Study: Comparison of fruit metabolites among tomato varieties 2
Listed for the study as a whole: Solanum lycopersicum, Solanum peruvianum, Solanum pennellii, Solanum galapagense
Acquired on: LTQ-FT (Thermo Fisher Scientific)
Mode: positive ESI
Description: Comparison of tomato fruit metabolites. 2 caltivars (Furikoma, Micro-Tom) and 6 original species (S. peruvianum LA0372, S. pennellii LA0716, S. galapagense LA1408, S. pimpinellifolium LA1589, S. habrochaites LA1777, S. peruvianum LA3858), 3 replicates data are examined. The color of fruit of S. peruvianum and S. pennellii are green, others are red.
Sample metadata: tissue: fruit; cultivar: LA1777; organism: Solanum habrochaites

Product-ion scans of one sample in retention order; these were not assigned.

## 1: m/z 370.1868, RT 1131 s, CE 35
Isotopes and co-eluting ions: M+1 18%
        MZ     Int. %
=====================
  119.0976          6
  122.0666          8
  203.1738          7
  208.2263         19
  213.2327          5
  231.0972         19
  245.0333          6
  248.9353          6
  281.2563          6
  306.2457          9
  324.1579         10
  334.1498         12
  352.1716        100
  353.1089         15

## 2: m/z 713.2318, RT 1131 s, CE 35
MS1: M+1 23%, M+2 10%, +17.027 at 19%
        MZ     Int. %
=====================
  389.3561          7
  504.9164          8
  520.9852         14
  551.1216         12
  569.3593         19
  625.2796          8
  638.2911        100
  676.7109         11
  681.0834         13
  695.2155         67
  695.9942         10
  696.6050         17
  697.3903          9
  703.8553         12

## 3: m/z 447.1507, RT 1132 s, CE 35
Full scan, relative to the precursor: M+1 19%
        MZ     Int. %
=====================
  222.1732         16
  226.8501         19
  267.2919         19
  273.3015         19
  285.2398         34
  299.1480         21
  328.9588         18
  358.0803         23
  386.1800         28
  401.2227         22
  415.0409         18
  429.1389        100
  430.3535         60
  438.1137         22

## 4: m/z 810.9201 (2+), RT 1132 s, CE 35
        MZ     Int. %
=====================
  666.0607         11
  680.0598         46
  680.8693          6
  722.6328         15
  723.3764          5
  736.5511        100
  737.4144         14
  788.1556         19
  793.2426         10
 1065.4049          8
 1164.4993         19
 1165.5205         11
 1221.4862          6
 1222.4844          5

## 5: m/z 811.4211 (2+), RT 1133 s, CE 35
        MZ     Int. %
=====================
  666.4947          9
  680.4139         52
  722.9417         12
  728.4836          4
  736.9424        100
  737.8661          5
  788.4847         20
  793.6852          8
 1065.4413          4
 1066.3976          7
 1164.4913          5
 1165.5417         17
 1166.5995          4
 1222.5222          7

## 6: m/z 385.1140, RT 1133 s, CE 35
        MZ     Int. %
=====================
  193.0507        100

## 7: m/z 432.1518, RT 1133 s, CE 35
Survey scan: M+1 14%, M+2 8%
        MZ     Int. %
=====================
  162.1699          3
  174.0477          3
  182.2218          3
  184.2238          3
  216.1221         15
  234.1129        100
  252.0600         66
  270.0486         70
  309.0077          7
  310.1319         17
  398.4914         10
  414.1277         24
  415.3745          8
  423.6600          8

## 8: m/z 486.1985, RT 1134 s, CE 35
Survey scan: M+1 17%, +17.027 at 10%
        MZ     Int. %
=====================
  162.0972         10
  186.0996          8
  204.1077         39
  236.1773         23
  288.1787          9
  293.1294          4
  294.0983          5
  306.1234         43
  307.2953          5
  324.0859         58
  432.1806          5
  450.1920         15
  468.1214        100
  469.3077         13

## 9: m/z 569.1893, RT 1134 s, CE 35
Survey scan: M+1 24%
        MZ     Int. %
=====================
  377.1181         12
  406.2361          9
  407.2303         15
  472.8852          9
  482.3218         23
  500.3476          7
  509.1779         20
  519.2484         16
  525.1877         12
  533.0323         18
  537.2971        100
  551.3812         60
  552.3959          8
  559.9363          6

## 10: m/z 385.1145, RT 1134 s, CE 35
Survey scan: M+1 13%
        MZ     Int. %
=====================
  193.0413        100

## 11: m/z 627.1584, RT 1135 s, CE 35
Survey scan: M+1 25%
        MZ     Int. %
=====================
  303.0817        100
  345.0818          4
  447.0396          4
  465.0702         34
  608.3340          4

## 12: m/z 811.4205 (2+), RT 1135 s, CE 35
        MZ     Int. %
=====================
  666.2244          9
  666.9714          7
  680.3875         49
  722.9680         12
  727.9724          5
  736.9219        100
  737.9198          5
  788.5568         18
  793.6280          9
 1066.5260          6
 1164.3765          5
 1165.5276         15
 1166.5479          4
 1222.4482          8

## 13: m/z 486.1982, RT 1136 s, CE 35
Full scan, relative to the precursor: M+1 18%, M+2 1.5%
        MZ     Int. %
=====================
  144.1846          5
  158.1382          5
  162.1228         12
  186.1658          8
  204.1578         46
  270.1758          3
  288.1526          8
  306.1758         44
  324.0844         56
  432.2143          5
  450.2030         16
  468.1249        100

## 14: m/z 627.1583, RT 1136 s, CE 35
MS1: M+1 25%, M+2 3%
        MZ     Int. %
=====================
  303.1507        100
  345.1494          4
  447.0598          3
  465.0488         29

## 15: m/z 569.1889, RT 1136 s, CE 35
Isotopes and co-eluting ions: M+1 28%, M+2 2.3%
        MZ     Int. %
=====================
  472.8163         21
  482.2053         76
  500.3989         27
  501.3419         16
  509.3602         33
  519.4334         32
  523.3647         17
  524.8057         20
  533.2504         10
  537.3541        100
  547.8600         10
  550.7731         33
  551.3890         82
  560.3019         15

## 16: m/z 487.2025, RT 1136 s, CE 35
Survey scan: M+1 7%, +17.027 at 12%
        MZ     Int. %
=====================
  187.1677          6
  204.2208         15
  205.1882         20
  236.2978          5
  237.1754          5
  289.2494          7
  306.1662         15
  307.2087         30
  324.1805         12
  325.1869         27
  450.7500          7
  451.3648         14
  469.1484        100
  470.3631         11

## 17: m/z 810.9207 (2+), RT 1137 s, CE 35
        MZ     Int. %
=====================
  666.1326         12
  680.0779         44
  680.9219          5
  722.3913          6
  723.0336          6
  727.7077          5
  736.6293        100
  788.0648         20
  793.5452          7
 1065.4243          8
 1164.5020         18
 1165.4958          7
 1221.4581          7
 1222.4895          4

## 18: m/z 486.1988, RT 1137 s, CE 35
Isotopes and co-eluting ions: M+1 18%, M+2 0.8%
        MZ     Int. %
=====================
  144.1886          4
  158.1061          5
  162.2096         14
  186.2229          8
  204.1555         41
  270.2289          3
  288.1797          5
  306.1221         50
  324.0922         52
  432.2305          4
  450.2574         19
  468.1100        100

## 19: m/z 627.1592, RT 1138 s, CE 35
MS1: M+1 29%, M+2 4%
        MZ     Int. %
=====================
  303.0753        100
  345.1822          3
  464.9596         29

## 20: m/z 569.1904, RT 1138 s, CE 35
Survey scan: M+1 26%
        MZ     Int. %
=====================
  392.2954          8
  409.6968          7
  469.3677          7
  482.2978         15
  509.5085         20
  518.4926          9
  519.1944         20
  537.2492        100
  541.4100          7
  546.4661         20
  548.0729         12
  551.2492         66
  552.5349         13
  560.8367          7

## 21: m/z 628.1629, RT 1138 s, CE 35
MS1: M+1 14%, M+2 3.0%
        MZ     Int. %
=====================
  303.0830        100
  304.1133          6
  345.0696         12
  369.0711          3
  411.0722          4
  428.9914          4
  447.0481         13
  448.0592          3
  465.0628         86
  466.0801         15

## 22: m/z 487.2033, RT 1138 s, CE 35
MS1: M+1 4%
        MZ     Int. %
=====================
  144.1873          4
  162.1304          9
  163.0293          7
  187.2014          5
  204.1624         24
  205.0876         34
  289.0059          8
  306.1938         15
  307.2474         35
  324.0720         15
  325.2141         43
  433.1565          3
  451.1823         23
  469.1798        100

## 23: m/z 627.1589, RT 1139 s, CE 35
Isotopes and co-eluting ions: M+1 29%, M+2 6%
        MZ     Int. %
=====================
  303.0510        100
  345.1245          3
  447.1852          3
  465.0051         28

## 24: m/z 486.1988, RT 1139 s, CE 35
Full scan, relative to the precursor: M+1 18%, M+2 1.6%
        MZ     Int. %
=====================
  144.1167          5
  162.1305         16
  186.2226         10
  204.1448         47
  288.0970          6
  306.1665         49
  324.0637         59
  432.2249          5
  450.1305         18
  468.1261        100

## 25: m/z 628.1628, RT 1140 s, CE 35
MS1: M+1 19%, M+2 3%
        MZ     Int. %
=====================
  303.1003        100
  345.0654         11
  429.0499          4
  447.0236         11
  465.0212         71
  466.1215          9

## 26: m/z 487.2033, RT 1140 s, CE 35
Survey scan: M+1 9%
        MZ     Int. %
=====================
  158.1109          5
  162.1723          5
  186.1819          6
  187.1394          6
  204.1444         31
  205.1747         28
  289.2531          6
  306.1218         16
  307.1988         49
  324.2048         19
  325.1857         34
  433.0625          5
  451.1626         18
  469.1653        100

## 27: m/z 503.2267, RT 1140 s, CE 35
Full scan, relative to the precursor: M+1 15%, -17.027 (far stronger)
        MZ     Int. %
=====================
  162.1048          5
  204.1734          9
  306.1223          5
  324.0806         31
  468.0763         20
  485.9686        100

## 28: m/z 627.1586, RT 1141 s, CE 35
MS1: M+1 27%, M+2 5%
        MZ     Int. %
=====================
  303.0385        100
  345.2055          3
  447.1179          3
  465.0051         28

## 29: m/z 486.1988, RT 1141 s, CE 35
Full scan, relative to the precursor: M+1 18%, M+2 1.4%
        MZ     Int. %
=====================
  144.1306          5
  158.1755          5
  162.0740         12
  186.1358          9
  204.1465         41
  270.2374          4
  288.0860          7
  306.1570         45
  324.0668         58
  432.1696          5
  450.1583         16
  468.0941        100

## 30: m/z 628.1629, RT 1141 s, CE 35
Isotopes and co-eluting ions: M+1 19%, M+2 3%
        MZ     Int. %
=====================
  303.1010        100
  304.2001         48
  345.1530         12
  346.2004          8
  369.1082          4
  370.0988          3
  429.0963          4
  447.1071         11
  448.0647          9
  465.0203         75
  466.0103         44

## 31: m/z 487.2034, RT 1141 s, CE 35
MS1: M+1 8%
        MZ     Int. %
=====================
  162.1935         13
  163.1641          9
  187.1688          9
  204.1951         27
  205.1988         40
  271.3323          8
  289.2487          9
  306.1940         21
  307.2036         55
  324.1896         16
  325.1875         61
  367.0556          6
  451.1541         22
  469.2482        100

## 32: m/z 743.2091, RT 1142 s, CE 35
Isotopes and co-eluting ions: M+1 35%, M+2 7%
        MZ     Int. %
=====================
  303.1038        100
  345.1837          5
  435.0566          9
  448.9976          6
  465.0298         17
  580.9543          3
  597.0944         12
  610.8644         18
  725.0958          4

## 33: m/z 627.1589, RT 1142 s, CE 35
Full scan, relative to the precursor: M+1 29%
        MZ     Int. %
=====================
  303.0719        100
  447.1685          4
  464.9473         28

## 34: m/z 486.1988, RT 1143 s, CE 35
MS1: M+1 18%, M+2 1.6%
        MZ     Int. %
=====================
  158.1753          5
  162.0568         15
  186.1939         11
  204.2054         45
  270.2076          3
  288.2355          7
  306.2118         45
  324.0390         54
  432.1828          6
  450.0801         20
  468.1355        100

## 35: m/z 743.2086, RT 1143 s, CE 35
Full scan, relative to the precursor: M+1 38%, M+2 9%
        MZ     Int. %
=====================
  303.2264        100
  345.1398          5
  435.1382         15
  447.2406          5
  449.2064          5
  465.1335         19
  477.3124          4
  489.2217          5
  507.1110          3
  545.2801          3
  581.1180          5
  596.9752         19
  610.9868         22
  725.0958          5

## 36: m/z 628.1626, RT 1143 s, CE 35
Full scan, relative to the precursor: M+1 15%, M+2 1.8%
        MZ     Int. %
=====================
  303.1342         84
  304.1605        100
  345.2784          5
  346.2296          7
  370.0703          3
  412.3118          5
  429.1342          4
  430.1102          6
  447.0677          7
  448.1323         13
  465.1010         35
  466.1888         77
  609.3519          7
  610.2205          6

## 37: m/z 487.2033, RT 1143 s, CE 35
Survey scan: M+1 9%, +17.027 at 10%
        MZ     Int. %
=====================
  162.0184          7
  186.0520          8
  187.1412          6
  204.0060         22
  205.0654         22
  289.1900          5
  306.2159         14
  307.2347         35
  324.1719         14
  325.2385         32
  367.1287          5
  451.1551         18
  469.0967        100
  470.0701          5

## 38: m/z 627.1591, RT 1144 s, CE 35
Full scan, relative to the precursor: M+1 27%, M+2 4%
        MZ     Int. %
=====================
  303.0829        100
  447.0289          4
  465.0117         29

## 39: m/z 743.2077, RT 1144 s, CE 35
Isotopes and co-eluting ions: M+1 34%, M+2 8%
        MZ     Int. %
=====================
  303.1831        100
  435.1410         12
  449.0958          6
  464.9566         15
  476.9946          4
  579.1354          5
  581.0420          4
  596.5706          4
  597.1863         12
  610.8392         16
  725.2090          5

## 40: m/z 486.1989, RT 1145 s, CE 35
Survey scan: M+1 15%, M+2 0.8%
        MZ     Int. %
=====================
  158.1715          4
  162.0379         11
  186.0861         10
  204.1647         36
  288.2220          5
  294.1752          4
  306.1596         42
  324.1046         49
  366.1372          4
  432.2207          4
  450.1543         14
  468.0993        100

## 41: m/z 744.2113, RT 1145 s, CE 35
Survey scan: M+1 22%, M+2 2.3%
        MZ     Int. %
=====================
  303.0620        100
  304.1594         75
  435.3585          7
  465.9069         25
  466.5715          6
  525.0684          7
  598.0846         15
  610.5701          7
  611.9224         17
  648.7751          8
  672.7455          7
  712.0137         11
  726.3275         30
  727.2032         11

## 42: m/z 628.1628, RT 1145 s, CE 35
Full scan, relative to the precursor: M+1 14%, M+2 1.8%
        MZ     Int. %
=====================
  303.1013         72
  304.1236         73
  346.1854         18
  411.9528          8
  448.2184         26
  465.0562         22
  466.1515        100
  482.2302          7
  497.0409          7
  508.1848         11
  553.4853         11
  610.1411         32
  611.0944         19
  618.8815          8

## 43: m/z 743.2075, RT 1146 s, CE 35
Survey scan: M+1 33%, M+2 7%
        MZ     Int. %
=====================
  303.1561        100
  345.1419          4
  435.1334          9
  448.9587          7
  465.0219         16
  477.1476          5
  579.2181          5
  581.0591          6
  596.8774         18
  610.7916         16
  724.9662          7

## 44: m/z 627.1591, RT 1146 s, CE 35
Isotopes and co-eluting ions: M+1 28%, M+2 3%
        MZ     Int. %
=====================
  303.0782        100
  345.1686          3
  447.0375          4
  465.0182         29
  608.2831          5

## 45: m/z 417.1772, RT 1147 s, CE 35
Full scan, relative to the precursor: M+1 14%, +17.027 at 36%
        MZ     Int. %
=====================
  217.2452         23
  249.1889          8
  268.9737         34
  309.2911         23
  333.0950          9
  357.0260         21
  363.7351         42
  369.1258          9
  370.9360         31
  381.4709         21
  387.1206         11
  399.2818        100
  400.1405         19
  408.7605         12

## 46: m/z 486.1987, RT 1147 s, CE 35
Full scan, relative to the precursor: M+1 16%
        MZ     Int. %
=====================
  158.1268          5
  162.1581         10
  186.1764         12
  204.1571         40
  270.2659          4
  288.0307          4
  293.1145          6
  294.1592         17
  306.1943         41
  324.0129         55
  432.1299          6
  450.1616         13
  468.1412        100
  469.2361          6

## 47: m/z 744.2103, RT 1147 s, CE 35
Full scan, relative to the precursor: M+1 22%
        MZ     Int. %
=====================
  303.1414        100
  304.1544         80
  435.2800         16
  436.0752         10
  450.0704         13
  465.9740         24
  492.6903         10
  582.2246         16
  583.3808         12
  598.0770         19
  611.7515         26
  615.1679         11
  712.3134         14
  726.1753         67

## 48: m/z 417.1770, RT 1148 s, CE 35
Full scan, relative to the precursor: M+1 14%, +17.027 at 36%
        MZ     Int. %
=====================
  125.0451         11
  146.0554          9
  217.1994         15
  283.3282         29
  299.2841         10
  305.2294          9
  364.4441         10
  371.3690          9
  378.9218         50
  387.4358         15
  389.1886         15
  395.8702          9
  399.0868        100
  408.2968         22

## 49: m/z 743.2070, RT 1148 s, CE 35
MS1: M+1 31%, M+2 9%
        MZ     Int. %
=====================
  303.1297        100
  315.0757          7
  435.2145         20
  477.0081         13
  535.0997         13
  581.0109         11
  597.1147         11
  610.8214         13
  630.1682          8
  677.4457          8
  693.7894         14
  697.9804          7
  725.2243         23
  726.3609          7

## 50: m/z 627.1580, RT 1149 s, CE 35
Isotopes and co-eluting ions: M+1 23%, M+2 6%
        MZ     Int. %
=====================
  303.0764        100
  344.9839          4
  414.2117          3
  447.1603          4
  464.9980         33
  608.2845          8
  609.3174          4

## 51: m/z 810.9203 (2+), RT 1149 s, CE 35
        MZ     Int. %
=====================
  666.0798         13
  680.0342         50
  681.0428          4
  722.6616         14
  727.6627          4
  736.5617        100
  737.3649          8
  788.0986         17
  793.2538          7
 1065.4211          9
 1164.5483         19
 1165.5183          8
 1221.4442          7
 1222.5590          5

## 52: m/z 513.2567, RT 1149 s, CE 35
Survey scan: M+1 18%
        MZ     Int. %
=====================
  321.0671         43
  339.2095         35
  351.0351         24
  417.7899         13
  423.2105         15
  431.8036         21
  456.2672         14
  467.2077         35
  481.5278         15
  494.5297         28
  495.2114        100
  496.2047         49
  497.2388         14
  503.6687         16

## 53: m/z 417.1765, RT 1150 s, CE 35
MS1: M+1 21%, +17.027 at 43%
        MZ     Int. %
=====================
  192.1715         20
  217.1976         51
  324.6905         29
  329.0727         15
  329.7066         22
  353.2988         27
  361.2407         16
  371.4128         27
  373.0908         15
  379.0403         20
  398.4166         29
  399.2474        100
  400.2856         58
  407.9810         51

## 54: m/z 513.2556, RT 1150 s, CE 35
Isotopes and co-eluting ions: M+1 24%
        MZ     Int. %
=====================
  220.2035         12
  321.2161         45
  322.1002         14
  339.1097         32
  351.2136         16
  417.0161         20
  432.2029         12
  438.1930          8
  457.2354          8
  467.3494         16
  495.2099        100
  496.3171         59
  497.3119         12
  504.2307         21

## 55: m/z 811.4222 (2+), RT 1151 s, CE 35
        MZ     Int. %
=====================
  666.1063         15
  680.1822         44
  680.9044         20
  722.8954         16
  728.0574          7
  736.7375        100
  737.3574         34
  788.3889         21
  793.7895          8
 1066.3804          6
 1164.4502         10
 1165.5203         23
 1166.5508          6
 1222.4983          9

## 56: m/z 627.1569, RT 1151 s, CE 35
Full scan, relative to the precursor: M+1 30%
        MZ     Int. %
=====================
  303.0826        100
  345.0836          3
  414.2067          5
  465.0223         52
  608.2274         10
  609.2532          6

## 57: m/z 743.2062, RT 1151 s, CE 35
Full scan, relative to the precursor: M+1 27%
        MZ     Int. %
=====================
  303.0449        100
  539.9191         36
  581.2247         30
  597.0512         20
  621.6448         29
  643.4863         21
  647.2629         22
  662.0485         42
  698.9826         27
  712.0528         34
  722.3015         21
  725.1011         95
  726.7763         32
  729.6146         26

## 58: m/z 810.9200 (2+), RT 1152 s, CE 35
        MZ     Int. %
=====================
  665.9999         23
  679.7876         51
  680.4802         46
  722.7092         18
  736.2659        100
  737.0050         88
  787.9512         23
  788.5753         12
  793.5805         13
 1065.3973         15
 1164.4734         28
 1165.5215         17
 1221.4832         12
 1222.5471          9

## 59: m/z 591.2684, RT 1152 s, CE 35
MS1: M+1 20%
        MZ     Int. %
=====================
  178.9792         11
  231.0137         33
  266.8517         28
  393.0612         15
  409.2811         14
  410.7468         18
  428.8594        100
  444.2411         11
  529.3718         16
  547.2228         15
  555.1651         19
  558.3690         15
  559.4483         26
  573.0659         79

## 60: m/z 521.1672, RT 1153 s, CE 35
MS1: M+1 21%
        MZ     Int. %
=====================
  341.2274          3
  359.0838        100
  424.9186         16
  425.7605          5
  502.2551          5
  503.1014          9
  504.0612          4
  512.0306          6

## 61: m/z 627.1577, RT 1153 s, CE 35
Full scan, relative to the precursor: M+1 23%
        MZ     Int. %
=====================
  303.0719        100
  413.3676          3
  414.2556          5
  465.0503         60
  608.2544         16
  609.2447         10

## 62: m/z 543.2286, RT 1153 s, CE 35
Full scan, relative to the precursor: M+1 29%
        MZ     Int. %
=====================
  165.0939          6
  222.1317         64
  287.1529          6
  293.1946         71
  304.0549          6
  305.1399          6
  308.1946          4
  322.2018         95
  323.1459          3
  379.1888          5
  499.2003          4
  500.2539          5
  525.2283        100
  526.1885          9

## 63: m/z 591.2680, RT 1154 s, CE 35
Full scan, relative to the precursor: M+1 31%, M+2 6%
        MZ     Int. %
=====================
  178.9681         20
  213.0941         13
  231.1828         44
  249.1673         33
  266.9180         39
  411.0710         39
  428.2361         46
  429.0782        100
  545.0188         35
  558.3292         21
  559.4338         22
  572.7523         51
  573.3911         64
  574.3677         33

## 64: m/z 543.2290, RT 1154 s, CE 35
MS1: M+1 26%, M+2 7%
        MZ     Int. %
=====================
  222.0985         65
  251.0934          4
  287.2075          4
  293.2343         72
  304.2191          4
  305.1841          5
  322.1445         97
  379.3398          4
  499.2115          4
  500.2644          4
  525.1795        100
  526.2473          6

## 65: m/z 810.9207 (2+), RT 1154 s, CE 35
        MZ     Int. %
=====================
  665.7584          8
  666.4687          7
  680.0523         52
  680.9877          4
  722.6114         15
  727.9154          4
  736.5620        100
  737.4063          8
  788.1219         16
  793.1481          6
 1065.4447          6
 1164.4934         16
 1165.5269          7
 1221.5049          7

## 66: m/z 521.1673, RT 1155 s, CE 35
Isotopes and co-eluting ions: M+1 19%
        MZ     Int. %
=====================
  341.1979          6
  359.1125        100
  503.2907          7

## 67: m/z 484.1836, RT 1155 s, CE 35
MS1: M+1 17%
        MZ     Int. %
=====================
  160.0937         60
  172.0240          6
  184.2128         13
  202.0293         29
  226.1537          4
  238.1718          4
  268.0513          6
  284.1475         14
  286.2086         29
  302.2335          5
  304.1883        100
  322.1310         63
  448.2191          7
  466.1662         23

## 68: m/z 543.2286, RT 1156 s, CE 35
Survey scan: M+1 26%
        MZ     Int. %
=====================
  165.1939          7
  222.1285         65
  287.1410          4
  293.1843         73
  304.1448          5
  305.2180          5
  308.1956          5
  322.1053        100
  323.1991          4
  379.2390          6
  499.1675          5
  500.2812          6
  525.2099         99
  526.3160          6

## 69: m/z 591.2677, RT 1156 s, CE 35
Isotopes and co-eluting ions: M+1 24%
        MZ     Int. %
=====================
  185.2331         14
  231.2565         32
  249.1334         14
  266.7952         15
  411.1835         15
  428.3226         32
  429.0851         45
  511.2274         13
  529.7048         17
  545.1036         16
  559.4339         23
  573.1003        100
  574.3870         19
  581.6551         19

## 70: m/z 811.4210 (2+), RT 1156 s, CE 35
        MZ     Int. %
=====================
  666.4702         16
  680.2103         41
  680.9731         21
  723.0052         14
  736.7862        100
  737.4677         38
  788.6105         25
  794.0910          6
  802.1606          6
 1066.3877          8
 1164.4943          9
 1165.5082         19
 1166.5623          5
 1222.5300          8

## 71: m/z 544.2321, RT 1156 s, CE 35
        MZ     Int. %
=====================
  165.1954          6
  222.1215         72
  223.1126         27
  293.1791         81
  294.1747         44
  305.1421          9
  306.1857          4
  322.1400        100
  323.1909         57
  500.0688          9
  501.3038          5
  525.3965         46
  526.2732         99
  527.3331          5

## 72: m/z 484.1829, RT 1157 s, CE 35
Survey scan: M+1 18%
        MZ     Int. %
=====================
  156.1489          5
  160.1267         67
  172.1603          4
  184.0634         15
  202.1127         29
  226.1355          6
  258.2555          5
  268.1536          9
  284.1852          4
  286.1574         30
  304.1369        100
  322.0155         75
  448.2095          7
  466.1926         23

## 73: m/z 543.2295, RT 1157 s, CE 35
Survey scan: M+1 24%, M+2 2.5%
        MZ     Int. %
=====================
  165.1263          5
  222.1019         64
  287.1743          5
  293.1951         70
  304.2253          4
  305.0708          6
  308.0900          5
  322.1439        100
  323.1853          3
  379.2416          4
  499.2921          3
  500.3125          4
  525.2512         97
  526.2670          4

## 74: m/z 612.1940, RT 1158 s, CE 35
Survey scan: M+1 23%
        MZ     Int. %
=====================
  250.0534          5
  268.1190         19
  430.1181         62
  450.0823        100

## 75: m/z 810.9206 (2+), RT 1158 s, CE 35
        MZ     Int. %
=====================
  666.0672         17
  680.0438         55
  722.5069         15
  727.6430          6
  736.4996        100
  737.4081         13
  788.0952         20
  792.8113          4
  793.4642          8
  994.4208          5
 1065.4277          9
 1164.4556         19
 1165.4823         13
 1221.5439         10

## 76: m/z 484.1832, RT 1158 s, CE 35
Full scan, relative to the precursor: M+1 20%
        MZ     Int. %
=====================
  160.1303         65
  172.1924          5
  184.0832         14
  202.1550         22
  258.2025          5
  268.2560          9
  286.1633         31
  304.2127        100
  322.0023         71
  370.1638          3
  448.1561          6
  452.2894          5
  466.1698         24
  467.2500          5

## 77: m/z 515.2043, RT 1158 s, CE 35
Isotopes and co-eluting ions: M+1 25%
        MZ     Int. %
=====================
  160.0380         64
  177.1344        100
  267.1991         24
  321.1379         11
  336.0858         61
  339.2422         16
  353.0193         33
  374.0867         10
  450.1673          8
  461.1231         11
  479.2009          9
  480.1750         14
  497.1901         18
  498.2015         28

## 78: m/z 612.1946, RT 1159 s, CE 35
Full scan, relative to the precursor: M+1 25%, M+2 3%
        MZ     Int. %
=====================
  250.1008          5
  268.0462         21
  430.1038         68
  450.1688        100

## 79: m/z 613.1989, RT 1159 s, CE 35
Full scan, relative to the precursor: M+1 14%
        MZ     Int. %
=====================
  250.0241          4
  251.0200          4
  268.1329         14
  269.1504         12
  430.0694         25
  431.0836         59
  450.1571         27
  451.1337        100

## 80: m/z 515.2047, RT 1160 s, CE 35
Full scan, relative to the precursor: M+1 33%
        MZ     Int. %
=====================
  160.0654         69
  177.0523        100
  267.1629         27
  321.1617         10
  336.2067         55
  339.0483         20
  353.1949         43
  450.2000         10
  461.0954         10
  462.2808          7
  479.1833         11
  480.2999         14
  497.1550         25
  498.1561         34

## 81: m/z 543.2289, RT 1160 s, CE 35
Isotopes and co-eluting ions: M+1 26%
        MZ     Int. %
=====================
  165.1610          6
  222.1850         56
  287.3600          4
  293.2713         63
  305.2250          3
  308.1042          5
  322.1293         83
  454.1596          4
  499.2344          3
  500.2084          5
  525.1841        100
  526.2083         14

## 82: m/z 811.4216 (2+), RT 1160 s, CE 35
        MZ     Int. %
=====================
  665.9381          4
  666.5727          9
  679.9454         14
  680.6006         35
  722.9633         12
  728.1075          6
  736.8782        100
  788.4844         15
  793.7309          7
 1066.5121          7
 1164.5122          7
 1165.4629         13
 1166.5464          4
 1222.4952          6

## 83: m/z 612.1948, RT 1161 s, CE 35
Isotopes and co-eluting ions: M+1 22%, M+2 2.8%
        MZ     Int. %
=====================
  250.1228          4
  268.1277         19
  430.1589         67
  450.0886        100

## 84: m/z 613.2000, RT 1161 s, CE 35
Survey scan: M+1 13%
        MZ     Int. %
=====================
  250.1543          3
  268.0569         14
  269.1458         12
  430.1436         29
  431.1736         56
  450.1916         35
  451.1298        100

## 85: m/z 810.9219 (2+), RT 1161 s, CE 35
        MZ     Int. %
=====================
  666.1215         13
  680.0315         46
  681.0209          5
  722.5987         17
  736.5831        100
  737.3926         13
  788.1392         14
  793.1175          8
  994.2966          4
 1065.3673          7
 1164.5441         15
 1165.4993          9
 1221.4298          7
 1222.5405          4

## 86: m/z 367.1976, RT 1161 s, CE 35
        MZ     Int. %
=====================
  205.1314         87
  228.1900         30
  277.1542         16
  286.2032         13
  321.0678         22
  322.1417         15
  325.9514         19
  331.0768         22
  339.1965         24
  349.2332        100
  350.1779         15
  352.0933         23
  358.0836         60
  358.6964         34

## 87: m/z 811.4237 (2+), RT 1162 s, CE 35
        MZ     Int. %
=====================
  666.2084         13
  680.2111         50
  681.0534         18
  722.9725         17
  727.9407          8
  736.7604        100
  737.4813         39
  788.4566         22
  793.5298         10
 1066.5010         10
 1164.5503         10
 1165.4849         21
 1166.4333          8
 1222.5541          7

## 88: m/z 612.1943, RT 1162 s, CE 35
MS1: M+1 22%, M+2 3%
        MZ     Int. %
=====================
  250.1631          4
  268.0465         22
  430.1151         65
  450.1303        100

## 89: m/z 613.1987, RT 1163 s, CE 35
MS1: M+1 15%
        MZ     Int. %
=====================
  250.0800          3
  268.0809         16
  269.1245         10
  430.1459         31
  431.2059         62
  448.3154          4
  450.1837         31
  451.1832        100

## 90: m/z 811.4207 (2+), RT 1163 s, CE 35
        MZ     Int. %
=====================
  666.4028         12
  679.8052          8
  680.4831         35
  723.0551         10
  736.9299        100
  737.8857          5
  788.2549         11
  788.8854          7
  793.6668          9
  995.4631          4
 1066.4127          6
 1164.5210          6
 1165.4991         13
 1222.5706          5

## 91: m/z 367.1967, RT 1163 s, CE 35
        MZ     Int. %
=====================
  126.1229         20
  205.2382         19
  222.7516         11
  246.1699         12
  277.1084         27
  286.2363         13
  303.0221         20
  307.1864         35
  321.1678         25
  322.3321         44
  331.4048         16
  349.1310        100
  350.0857         18
  358.4324         49
